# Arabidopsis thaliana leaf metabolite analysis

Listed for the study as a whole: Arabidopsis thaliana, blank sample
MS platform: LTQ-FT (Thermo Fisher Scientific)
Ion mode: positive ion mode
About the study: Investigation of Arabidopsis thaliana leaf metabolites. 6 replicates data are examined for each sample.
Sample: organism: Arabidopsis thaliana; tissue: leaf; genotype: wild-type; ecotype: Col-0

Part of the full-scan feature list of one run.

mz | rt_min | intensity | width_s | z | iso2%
608.279 | 49.54 | 1.4e4 | 11 | - | -
309.004 | 49.55 | 2.1e4 | 24 | - | -
903.509 | 49.57 | 2.5e4 | 15 | - | -
873.440 | 49.60 | 3.2e4 | 9 | - | -
857.436 | 49.60 | 1.7e4 | 10 | - | -
824.518 | 49.63 | 1.8e4 | 5 | - | -
379.039 | 49.67 | 1.7e4 | 7 | - | -
378.040 | 49.67 | 1.2e4 | 7 | - | -
376.042 | 49.72 | 2.1e4 | 25 | - | -
611.286 | 49.72 | 2.1e4 | 10 | - | -
236.184 | 49.75 | 3.7e4 | 9 | - | -
830.475 | 49.79 | 4.2e4 | 21 | - | -
841.470 | 49.79 | 2.3e4 | 16 | - | -
379.039 | 49.79 | 1.4e4 | 5 | - | -
307.995 | 49.84 | 1.1e4 | 13 | - | -
903.508 | 49.85 | 2.2e4 | 7 | - | -
236.184 | 49.87 | 3.1e4 | 5 | - | -
861.497 | 49.87 | 2.4e4 | 15 | - | -
875.513 | 49.87 | 1.9e4 | 23 | - | -
1109.664 | 49.88 | 2.4e4 | 22 | - | -
311.001 | 49.99 | 2.3e4 | 11 | - | -
609.299 | 50.00 | 1.9e4 | 6 | - | -
843.487 | 50.02 | 2.6e4 | 14 | - | -
377.042 | 50.05 | 1.9e4 | 20 | - | -
236.184 | 50.09 | 4.1e4 | 9 | - | -
608.266 | 50.09 | 1.7e4 | 12 | - | -
376.042 | 50.11 | 1.5e4 | 10 | - | -
1124.781 | 50.11 | 1.3e4 | 12 | - | -
1256.531 | 50.16 | 1.9e4 | 20 | - | -
1109.663 | 50.17 | 2.5e4 | 3 | - | -
1221.993 | 50.20 | 1.2e4 | 7 | - | -
917.487 | 50.25 | 3.5e4 | 9 | - | -
611.287 | 50.25 | 2.6e4 | 20 | - | -
236.184 | 50.26 | 4.1e4 | 25 | - | -
905.525 | 50.26 | 2.0e4 | 26 | - | -
379.038 | 50.26 | 1.9e4 | 24 | - | -
666.604 | 50.26 | 1.3e4 | 5 | - | -
953.432 | 50.28 | 2.9e4 | 17 | - | -
1123.778 | 50.28 | 1.0e4 | 10 | - | -
1120.730 | 50.29 | 1.4e4 | 14 | - | -
